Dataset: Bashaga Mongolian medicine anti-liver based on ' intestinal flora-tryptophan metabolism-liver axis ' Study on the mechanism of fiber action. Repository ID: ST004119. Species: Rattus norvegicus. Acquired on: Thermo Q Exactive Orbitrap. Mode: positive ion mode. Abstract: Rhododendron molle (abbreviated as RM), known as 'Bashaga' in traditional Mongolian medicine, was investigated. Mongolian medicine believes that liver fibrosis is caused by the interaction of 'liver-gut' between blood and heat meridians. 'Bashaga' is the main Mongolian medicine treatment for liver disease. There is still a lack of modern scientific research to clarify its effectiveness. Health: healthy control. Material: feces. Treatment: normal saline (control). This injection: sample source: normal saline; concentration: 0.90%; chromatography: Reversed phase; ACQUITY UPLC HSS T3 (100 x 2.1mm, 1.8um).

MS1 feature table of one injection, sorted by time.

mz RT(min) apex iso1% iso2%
570.5462 12.52 3.9e5 - -
424.3278 12.52 3.7e5 - -
717.3960 12.52 2.7e5 - -
652.5504 12.52 2.5e5 - -
751.3723 12.52 1.3e5 - -
659.4862 12.55 1.6e6 47 -
447.8776 12.55 6.4e5 - -
654.5308 12.55 6.4e5 - -
294.2511 12.55 2.5e5 - -
358.2955 12.55 2.4e5 - -
571.4722 12.55 2.1e5 - -
132.0354 12.59 9.3e5 - -
685.4942 12.59 6.5e5 - -
466.3745 12.59 5.5e5 - -
461.3632 12.59 2.6e5 - -
441.3729 12.59 2.3e5 - -
842.1007 12.59 2.1e5 - -
570.4212 12.59 2.0e5 - -
284.9111 12.62 1.7e6 6 42
192.9447 12.62 1.5e6 - -
277.9223 12.62 1.4e6 - -
362.8998 12.62 1.3e6 - -
568.4276 12.62 6.0e5 - -
401.3418 12.62 5.4e5 - -
532.8555 12.62 5.4e5 - -
423.3251 12.62 5.1e5 - -
443.3524 12.62 3.5e5 - -
417.2097 12.62 3.4e5 - -
233.9712 12.62 3.3e5 - -
693.4755 12.62 3.0e5 - -
255.2110 12.62 2.9e5 - -
597.4493 12.62 2.8e5 - -
409.3835 12.62 2.6e5 - -
182.0094 12.62 2.5e5 - -
825.5550 12.62 2.4e5 - -
765.5344 12.62 2.3e5 - -
454.3381 12.62 1.3e5 - -
221.1576 12.66 1.9e5 - -
130.1749 12.66 1.6e5 - -
383.3680 12.69 5.3e5 - -
259.1908 12.69 4.2e5 - -
530.8128 12.69 2.8e5 - -
129.0549 12.69 2.3e5 - -
425.3052 12.69 1.5e5 - -
411.3625 12.73 9.7e5 43 -
519.2783 12.73 2.7e5 - -
577.3196 12.73 2.3e5 - -
793.6083 12.73 2.2e5 - -
439.3211 12.73 1.2e5 - -
663.4539 12.77 1.9e6 45 -
336.3263 12.77 4.7e5 - -
686.4389 12.77 4.4e5 - -
359.2034 12.77 1.9e5 - -
113.9641 12.77 1.9e5 - -
130.1432 12.77 1.8e5 - -
585.2689 12.80 2.2e6 - -
395.3674 12.80 3.5e5 - -
200.2672 12.80 2.8e5 - -
466.3742 12.84 7.7e5 - -
407.3677 12.84 5.6e5 - -
568.4273 12.87 1.5e6 - -
639.5170 12.87 8.5e5 46 -
435.3240 12.87 8.3e5 - -
856.6123 12.87 5.7e5 - -
605.4760 12.91 9.3e5 - -
631.4908 12.91 6.6e5 - -
